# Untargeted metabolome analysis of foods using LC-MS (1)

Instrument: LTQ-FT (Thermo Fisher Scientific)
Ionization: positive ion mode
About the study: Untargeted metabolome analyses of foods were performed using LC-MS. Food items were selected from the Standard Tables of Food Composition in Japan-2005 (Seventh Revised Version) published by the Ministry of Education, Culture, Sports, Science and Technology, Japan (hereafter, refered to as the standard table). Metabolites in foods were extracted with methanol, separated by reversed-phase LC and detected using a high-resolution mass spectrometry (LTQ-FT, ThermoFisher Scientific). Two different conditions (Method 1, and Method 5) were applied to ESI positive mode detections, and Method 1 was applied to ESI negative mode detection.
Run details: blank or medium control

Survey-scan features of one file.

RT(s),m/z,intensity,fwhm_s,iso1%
305,481.132,4.7e3,834,-
305,394.580,4.3e3,13,-
305,610.563,4.2e3,834,-
305,424.931,4.1e3,9,-
305,518.835,3.8e3,464,-
305,559.447,3.2e3,497,-
305,483.721,3.0e3,816,-
305,482.099,3.0e3,191,-
305,518.088,2.9e3,47,-
305,502.189,2.9e3,7,-
305,480.489,2.8e3,157,-
305,424.946,2.8e3,34,-
305,479.848,2.8e3,613,-
305,481.777,2.6e3,226,-
305,450.504,2.6e3,1099,-
305,564.276,2.6e3,22,-
305,564.719,2.5e3,485,-
311,789.176,2.8e3,18,-
311,394.597,2.3e3,18,-
313,227.982,2.9e3,20,-
315,690.493,4.4e3,8,-
315,613.775,3.9e3,8,-
315,789.130,3.3e3,19,-
315,172.169,2.8e3,13,-
317,287.221,2.5e3,19,-
321,613.787,5.2e3,17,-
321,172.169,3.2e3,46,-
321,325.210,2.4e3,24,-
324,552.409,3.4e3,22,-
326,690.536,4.9e3,16,-
326,552.432,3.6e3,11,-
326,172.169,2.4e3,37,-
328,690.520,5.2e3,22,-
328,789.162,3.5e3,42,-
330,613.811,5.0e3,16,-
330,249.205,2.5e3,55,-
335,249.206,3.7e3,75,-
335,436.341,2.3e3,35,-
337,613.797,5.0e3,24,-
337,789.149,3.8e3,44,-
337,1221.987,3.8e3,1168,-
337,552.418,3.4e3,31,-
337,394.587,2.7e3,27,-
337,1380.981,2.4e3,22,-
339,227.983,3.5e3,113,-
341,690.497,5.1e3,20,-
341,394.574,3.1e3,20,-
343,690.510,5.2e3,24,-
343,287.221,2.9e3,11,-
348,1022.001,2.8e3,1162,-
350,613.775,5.4e3,20,-
350,789.132,3.9e3,20,-
350,552.399,3.5e3,20,-
350,424.924,3.0e3,20,-
357,1121.994,4.1e3,1493,-
357,325.210,2.7e3,97,-
359,287.221,2.7e3,35,-
361,199.988,2.8e3,49,-
363,613.805,5.3e3,20,-
363,552.427,3.4e3,17,-
370,789.148,3.8e3,24,-
370,552.412,3.1e3,9,-
370,424.934,3.0e3,28,-
370,394.583,2.8e3,11,-
374,424.942,2.5e3,29,-
374,394.589,2.5e3,33,-
379,690.507,5.2e3,24,-
379,613.787,5.1e3,31,-
379,552.407,3.7e3,11,-
379,249.206,3.5e3,24,-
379,394.579,2.7e3,11,-
381,690.490,4.0e3,18,-
381,392.287,3.8e3,252,-
381,613.772,3.4e3,20,-
381,266.232,2.3e3,35,-
383,552.420,3.2e3,18,-
387,690.547,4.6e3,20,-
387,287.221,3.2e3,9,-
387,199.987,2.7e3,29,-
392,690.535,4.8e3,28,-
392,613.812,4.7e3,33,-
392,552.433,3.0e3,39,-
394,613.824,4.4e3,9,-
394,789.177,3.6e3,15,-
394,789.190,3.6e3,15,-
394,552.443,2.8e3,9,-
394,424.961,2.6e3,13,-
396,394.592,3.1e3,54,-
403,690.510,3.1e3,27,-
405,613.796,4.2e3,11,-
405,424.949,2.9e3,31,-
407,249.206,3.2e3,20,23
407,199.987,2.4e3,58,-
416,789.182,2.4e3,11,-
418,552.422,3.4e3,24,-
418,1380.986,2.5e3,64,-
420,690.518,5.7e3,68,-
420,613.797,5.4e3,56,-
420,394.588,2.8e3,47,-
425,287.221,2.7e3,41,-
429,789.140,3.9e3,13,-
429,249.206,3.5e3,29,16
429,552.407,3.5e3,21,-
429,394.581,3.2e3,13,-
429,424.932,2.8e3,21,-
437,552.412,3.1e3,74,-
437,424.939,2.7e3,18,-
437,195.087,2.4e3,84,-
439,789.158,4.0e3,79,-
441,1321.980,2.5e3,141,-
446,199.987,3.0e3,61,-
448,690.494,2.9e3,10,-
450,227.983,2.9e3,51,-
450,613.765,2.7e3,15,-
452,287.221,2.9e3,12,-
452,199.988,2.7e3,25,-
454,266.232,2.3e3,51,-
458,195.087,2.5e3,27,-
464,690.501,4.8e3,53,-
464,394.573,2.6e3,30,-
466,552.399,3.0e3,13,-
466,424.926,2.6e3,30,-
468,613.777,4.7e3,10,-
468,789.137,3.4e3,41,-
473,613.794,4.4e3,13,-
473,287.221,2.4e3,13,-
475,325.210,2.4e3,36,-
479,394.578,2.8e3,15,-
484,249.206,3.6e3,20,-
488,199.987,3.0e3,35,-
492,789.120,2.7e3,35,-
495,227.983,3.0e3,18,-
501,690.514,4.6e3,22,-
501,552.415,3.2e3,40,-
501,287.221,2.8e3,33,-
504,613.796,4.3e3,24,-
504,789.154,3.2e3,9,-
504,394.587,2.5e3,9,-
504,1380.979,2.3e3,9,-
508,613.767,4.3e3,55,-
512,325.210,2.5e3,44,-
519,789.129,3.0e3,11,-
519,287.221,2.9e3,22,-
521,690.475,4.8e3,9,-
521,552.384,3.2e3,13,-
526,249.206,3.5e3,55,-
526,789.145,3.3e3,25,-
528,424.938,2.7e3,18,-
528,394.586,2.5e3,20,-
537,424.929,2.7e3,31,-
537,1380.949,2.3e3,18,-
541,613.807,3.6e3,13,-
541,436.341,2.7e3,163,35
541,199.988,2.5e3,71,-
546,690.499,5.1e3,11,-
546,789.137,3.6e3,20,-
546,552.403,3.1e3,9,-
550,789.156,3.5e3,15,-
550,287.221,2.6e3,15,-
552,690.520,4.6e3,11,-
559,613.800,4.8e3,17,-
559,690.529,4.4e3,13,-
559,552.427,3.3e3,11,-
559,424.946,2.6e3,17,-
559,845.075,2.3e3,193,-
563,613.786,4.9e3,15,-
563,690.502,4.6e3,15,-
563,552.408,3.3e3,31,-
563,674.480,2.8e3,395,-
565,424.930,2.6e3,24,-
565,394.580,2.5e3,37,-
565,287.221,2.4e3,17,-
570,690.484,4.9e3,11,-
570,613.766,4.6e3,13,-
570,424.918,2.5e3,20,-
572,325.210,2.8e3,73,-
574,690.494,5.1e3,13,-
574,613.776,5.0e3,22,-
574,789.135,3.5e3,16,-
574,552.400,3.5e3,22,-
574,249.206,3.1e3,18,-
574,199.988,2.8e3,27,-
574,195.087,2.4e3,91,-
576,287.221,2.6e3,13,-
578,227.983,2.7e3,52,-
578,436.341,2.3e3,39,-
581,690.470,4.6e3,16,-
581,613.754,4.5e3,13,-
581,789.104,3.5e3,18,-
583,249.206,3.1e3,11,26
583,552.388,2.8e3,13,-
585,392.287,3.6e3,195,-
585,394.560,2.4e3,16,-
585,287.221,2.3e3,11,-
587,613.775,4.7e3,9,-
587,789.132,3.6e3,7,-
587,552.397,3.5e3,11,-
587,394.575,2.9e3,11,-
587,502.182,2.3e3,24,-
592,249.206,3.6e3,16,-
